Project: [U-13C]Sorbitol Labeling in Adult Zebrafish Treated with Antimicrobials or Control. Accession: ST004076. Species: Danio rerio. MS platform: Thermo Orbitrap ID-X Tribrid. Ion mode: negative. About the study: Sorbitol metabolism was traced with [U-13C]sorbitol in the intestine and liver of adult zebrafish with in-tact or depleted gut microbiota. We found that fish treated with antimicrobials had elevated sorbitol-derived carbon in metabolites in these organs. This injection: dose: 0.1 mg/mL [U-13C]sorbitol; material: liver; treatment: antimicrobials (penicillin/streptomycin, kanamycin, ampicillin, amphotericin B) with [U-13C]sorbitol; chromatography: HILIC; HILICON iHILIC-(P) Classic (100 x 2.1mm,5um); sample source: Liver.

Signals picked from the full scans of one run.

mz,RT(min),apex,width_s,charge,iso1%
197.070,5.80,8.8e3,7,-,-
259.068,5.81,3.1e4,8,1,5
152.083,5.81,8.7e3,7,-,-
278.076,5.81,8.4e3,9,1,15
197.071,5.81,6.8e3,5,-,-
147.030,5.82,7.2e3,4,-,-
101.061,5.83,5.8e3,6,-,-
187.072,5.83,3.6e3,7,-,-
88.004,5.83,2.6e3,5,-,-
101.025,5.84,3.4e3,6,-,-
101.061,5.85,9.0e3,44,-,-
147.030,5.85,6.7e3,4,-,-
180.030,5.85,6.3e3,67,1,14
174.957,5.86,2.1e4,25,-,-
169.098,5.86,4.8e3,44,-,-
254.031,5.86,4.6e3,13,-,-
417.323,5.86,2.6e3,34,-,-
243.011,5.87,4.7e3,5,-,-
134.865,5.87,3.4e3,19,-,-
227.201,5.87,3.2e3,69,-,-
389.291,5.87,2.7e3,22,-,-
136.991,5.87,2.7e3,45,-,-
150.042,5.88,9.0e3,3,-,-
99.020,5.88,7.0e3,22,-,-
104.021,5.88,3.1e3,5,-,-
102.056,5.89,3.0e3,11,-,-
284.267,5.89,2.7e3,54,-,-
96.970,5.90,1.4e4,32,-,-
146.025,5.90,7.9e3,135,-,-
157.123,5.91,2.7e4,127,-,-
215.082,5.91,1.5e4,8,1,11
87.045,5.91,4.0e3,10,-,-
134.895,5.91,3.6e3,8,-,-
173.423,5.91,3.0e3,18,-,-
115.076,5.91,2.9e3,45,-,-
114.936,5.92,1.0e4,10,-,-
119.947,5.92,4.7e3,11,-,-
148.044,5.93,6.2e4,7,1,3
151.043,5.94,5.2e3,31,-,-
255.233,5.95,2.9e4,174,-,-
